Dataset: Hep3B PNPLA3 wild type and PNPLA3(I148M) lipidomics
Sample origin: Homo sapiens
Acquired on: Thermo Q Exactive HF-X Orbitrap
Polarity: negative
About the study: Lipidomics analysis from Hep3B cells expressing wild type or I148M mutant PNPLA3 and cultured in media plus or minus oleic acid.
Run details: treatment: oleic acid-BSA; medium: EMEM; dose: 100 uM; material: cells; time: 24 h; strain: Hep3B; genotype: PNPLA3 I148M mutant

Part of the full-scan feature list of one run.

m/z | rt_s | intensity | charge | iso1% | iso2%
922.611 | 597 | 1.6e5 | - | - | -
664.477 | 597 | 8.9e4 | - | - | -
754.464 | 597 | 7.2e4 | 1 | 40 | -
312.172 | 597 | 4.4e4 | - | - | -
384.935 | 598 | 6.9e4 | - | - | -
250.964 | 598 | 3.8e4 | - | - | -
718.482 | 599 | 2.6e5 | - | - | -
763.562 | 599 | 1.5e5 | 1 | 51 | -
232.986 | 599 | 5.9e4 | - | - | -
741.527 | 599 | 4.6e4 | - | - | -
775.616 | 599 | 4.5e4 | - | - | -
316.948 | 599 | 4.5e4 | - | - | -
901.579 | 599 | 4.0e4 | - | - | -
356.144 | 599 | 3.8e4 | - | - | -
837.549 | 600 | 1.1e5 | - | - | -
872.467 | 600 | 4.9e4 | - | - | -
978.491 | 600 | 4.2e4 | - | - | -
936.520 | 601 | 4.5e4 | - | - | -
868.532 | 602 | 1.7e5 | - | - | -
740.524 | 602 | 1.0e5 | - | - | -
1297.762 | 602 | 7.4e4 | - | - | -
780.480 | 602 | 7.1e4 | - | - | -
664.420 | 602 | 6.6e4 | - | - | -
676.493 | 602 | 5.2e4 | - | - | -
304.914 | 602 | 3.8e4 | - | - | -
684.503 | 602 | 3.7e4 | - | - | -
1109.695 | 603 | 8.8e4 | 1 | 87 | 38
898.482 | 603 | 8.6e4 | 1 | 43 | -
529.390 | 603 | 8.0e4 | - | - | -
264.934 | 603 | 4.4e4 | - | - | -
685.506 | 603 | 3.7e4 | - | - | -
730.548 | 604 | 1.8e5 | 1 | 43 | -
749.493 | 604 | 1.7e5 | - | - | -
785.536 | 604 | 1.7e5 | 1 | 41 | -
876.500 | 604 | 7.7e4 | - | - | -
927.522 | 604 | 7.4e4 | - | - | -
203.060 | 604 | 5.2e4 | - | - | -
840.621 | 604 | 3.9e4 | - | - | -
862.559 | 605 | 1.7e5 | 1 | 57 | -
892.465 | 605 | 5.9e4 | - | - | -
1298.766 | 605 | 4.6e4 | - | - | -
791.615 | 605 | 3.8e4 | - | - | -
759.563 | 606 | 2.8e5 | - | - | -
966.470 | 606 | 4.1e4 | - | - | -
378.918 | 606 | 3.9e4 | - | - | -
210.969 | 606 | 3.7e4 | - | - | -
769.503 | 607 | 3.5e5 | 1 | 57 | -
1605.090 | 607 | 5.4e4 | - | - | -
1198.626 | 607 | 4.2e4 | - | - | -
1028.507 | 608 | 8.5e4 | 1 | 56 | -
886.545 | 608 | 6.1e4 | - | - | -
1063.691 | 608 | 6.0e4 | 1 | 62 | -
854.568 | 608 | 4.9e4 | - | - | -
766.529 | 608 | 4.2e4 | - | - | -
960.519 | 609 | 1.8e5 | 1 | 44 | -
878.576 | 609 | 1.3e5 | 1 | 68 | -
744.498 | 609 | 7.8e4 | - | - | -
824.113 | 609 | 6.0e4 | - | - | -
206.141 | 609 | 4.4e4 | - | - | -
426.403 | 609 | 4.2e4 | - | - | -
807.502 | 610 | 1.8e5 | - | - | -
1204.641 | 610 | 9.6e4 | 1 | 78 | -
954.503 | 610 | 8.9e4 | - | - | -
1058.641 | 610 | 8.7e4 | - | - | -
486.997 | 610 | 5.4e4 | - | - | -
1849.220 | 610 | 5.3e4 | 1 | 83 | -
206.136 | 610 | 4.1e4 | - | - | -
409.311 | 610 | 4.0e4 | - | - | -
1604.088 | 610 | 4.0e4 | - | - | -
723.503 | 611 | 4.3e4 | - | - | -
894.540 | 612 | 7.6e4 | - | - | -
474.286 | 612 | 4.0e4 | - | - | -
721.497 | 613 | 2.5e5 | - | - | -
895.534 | 613 | 1.2e5 | 1 | 58 | -
841.534 | 613 | 4.8e4 | - | - | -
813.491 | 614 | 8.9e4 | - | - | -
482.335 | 614 | 4.6e4 | - | - | -
986.534 | 615 | 1.1e5 | 1 | 39 | -
980.519 | 615 | 7.6e4 | - | - | -
527.467 | 615 | 4.8e4 | - | - | -
871.534 | 616 | 2.0e5 | 1 | 38 | -
872.467 | 616 | 1.8e5 | 1 | 40 | -
715.612 | 616 | 8.8e4 | - | - | -
1517.041 | 616 | 6.5e4 | - | - | -
940.454 | 616 | 6.4e4 | - | - | -
313.238 | 616 | 5.9e4 | - | - | -
918.548 | 617 | 3.7e5 | 1 | 47 | 24
1543.057 | 617 | 1.3e5 | - | - | -
866.450 | 617 | 9.3e4 | - | - | -
1542.049 | 617 | 8.6e4 | - | - | -
736.127 | 617 | 6.3e4 | - | - | -
619.467 | 617 | 6.1e4 | - | - | -
644.466 | 617 | 5.9e4 | - | - | -
499.435 | 617 | 5.3e4 | - | - | -
269.212 | 617 | 4.2e4 | - | - | -
551.479 | 618 | 7.7e4 | - | - | -
344.979 | 618 | 6.7e4 | - | - | -
302.832 | 618 | 6.1e4 | - | - | -
708.518 | 619 | 1.1e5 | - | - | -
481.463 | 619 | 7.4e4 | - | - | -
229.144 | 619 | 4.5e4 | - | - | -
1500.003 | 619 | 9.1e4 | - | - | -
242.176 | 620 | 4.8e4 | - | - | -
898.483 | 621 | 3.1e5 | 1 | 51 | -
966.470 | 621 | 1.0e5 | - | - | -
453.431 | 622 | 1.5e5 | - | - | -
736.585 | 622 | 1.1e5 | - | - | -
876.497 | 622 | 1.0e5 | - | - | -
762.878 | 622 | 8.9e4 | - | - | -
1526.020 | 623 | 2.7e5 | 1 | 90 | 56
763.601 | 623 | 2.3e5 | - | - | -
892.465 | 623 | 1.9e5 | 1 | 61 | -
815.507 | 623 | 1.7e5 | 1 | 46 | -
756.407 | 623 | 1.2e5 | - | - | -
762.123 | 623 | 1.2e5 | - | - | -
702.507 | 623 | 8.4e4 | - | - | -
271.228 | 623 | 6.7e4 | - | - | -
481.332 | 624 | 2.3e5 | - | - | -
694.482 | 624 | 8.7e4 | - | - | -
1511.029 | 624 | 7.6e4 | - | - | -
681.615 | 624 | 7.1e4 | - | - | -
701.584 | 625 | 3.1e5 | - | - | -
1537.047 | 625 | 2.3e5 | 1 | 96 | 51
571.469 | 625 | 1.9e5 | 1 | 46 | -
1544.058 | 625 | 6.5e4 | - | - | -
1094.683 | 626 | 3.5e5 | 1 | 59 | 23
339.200 | 626 | 1.4e5 | - | - | -
544.450 | 626 | 1.3e5 | - | - | -
699.617 | 626 | 1.1e5 | - | - | -
294.179 | 626 | 1.1e5 | - | - | -
722.587 | 626 | 9.6e4 | - | - | -
714.553 | 626 | 7.9e4 | - | - | -
815.652 | 626 | 2.7e5 | 1 | 46 | -
508.473 | 626 | 2.5e5 | - | - | -
820.514 | 626 | 2.4e5 | 1 | 56 | -
795.588 | 626 | 2.0e5 | - | - | -
876.576 | 626 | 1.6e5 | - | - | -
951.523 | 626 | 1.6e5 | - | - | -
974.603 | 626 | 9.7e4 | - | - | -
748.612 | 627 | 2.8e5 | - | - | -
720.590 | 627 | 2.5e5 | - | - | -
713.496 | 627 | 2.3e5 | - | - | -
840.619 | 627 | 8.9e4 | - | - | -
701.615 | 627 | 7.0e4 | - | - | -
779.843 | 628 | 2.2e5 | - | - | -
721.585 | 628 | 2.1e5 | - | - | -
760.558 | 628 | 2.0e5 | 1 | 65 | -
674.477 | 628 | 1.9e5 | - | - | -
953.536 | 628 | 1.7e5 | 1 | 54 | -
212.910 | 628 | 1.4e5 | - | - | -
481.463 | 628 | 1.4e5 | - | - | -
728.603 | 628 | 1.3e5 | - | - | -
228.905 | 628 | 1.1e5 | - | - | -
206.972 | 628 | 6.5e4 | - | - | -
728.644 | 628 | 5.9e4 | - | - | -
823.623 | 629 | 3.2e5 | 1 | 44 | -
1458.149 | 629 | 1.7e5 | - | - | -
798.648 | 629 | 1.1e5 | - | - | -
701.495 | 629 | 8.4e4 | - | - | -
1039.466 | 629 | 6.9e4 | - | - | -
735.581 | 630 | 1.9e5 | - | - | -
977.495 | 630 | 1.6e5 | - | - | -
220.877 | 630 | 1.0e5 | - | - | -
226.978 | 631 | 3.3e5 | - | - | -
909.552 | 631 | 3.1e5 | 1 | 42 | -
1459.152 | 631 | 2.6e5 | 1 | 44 | -
727.600 | 631 | 2.6e5 | - | - | -
271.016 | 631 | 2.0e5 | - | - | -
794.556 | 631 | 1.1e5 | - | - | -
411.384 | 631 | 1.1e5 | - | - | -
236.105 | 631 | 1.0e5 | - | - | -
773.357 | 631 | 1.0e5 | - | - | -
299.919 | 632 | 2.9e5 | - | - | -
702.587 | 632 | 2.2e5 | - | - | -
743.594 | 632 | 2.1e5 | 1 | 73 | -
971.478 | 632 | 1.6e5 | - | - | -
873.457 | 632 | 1.4e5 | - | - | -
796.591 | 632 | 1.3e5 | - | - | -
857.494 | 632 | 1.2e5 | 1 | 69 | -
831.647 | 632 | 1.1e5 | - | - | -
222.878 | 632 | 1.0e5 | - | - | -
903.492 | 633 | 3.2e5 | 1 | 66 | -
214.498 | 633 | 3.2e5 | - | - | -
1571.060 | 633 | 2.0e5 | 1 | 62 | -
1545.088 | 633 | 1.8e5 | - | - | -
219.878 | 633 | 1.0e5 | - | - | -
221.154 | 633 | 9.0e4 | - | - | -
779.841 | 634 | 3.6e5 | - | - | -
780.859 | 634 | 2.0e5 | - | - | -
768.291 | 634 | 1.3e5 | - | - | -
210.883 | 634 | 1.0e5 | - | - | -
216.879 | 634 | 7.2e4 | - | - | -
897.549 | 635 | 3.1e5 | 1 | 46 | -
878.527 | 635 | 1.8e5 | - | - | -
741.584 | 635 | 1.3e5 | - | - | -
747.939 | 637 | 3.3e5 | 1 | 43 | -
831.528 | 637 | 1.4e5 | - | - | -
688.495 | 637 | 1.2e5 | - | - | -
1518.121 | 638 | 3.3e5 | 1 | 76 | 43
747.204 | 638 | 3.1e5 | 1 | 40 | -
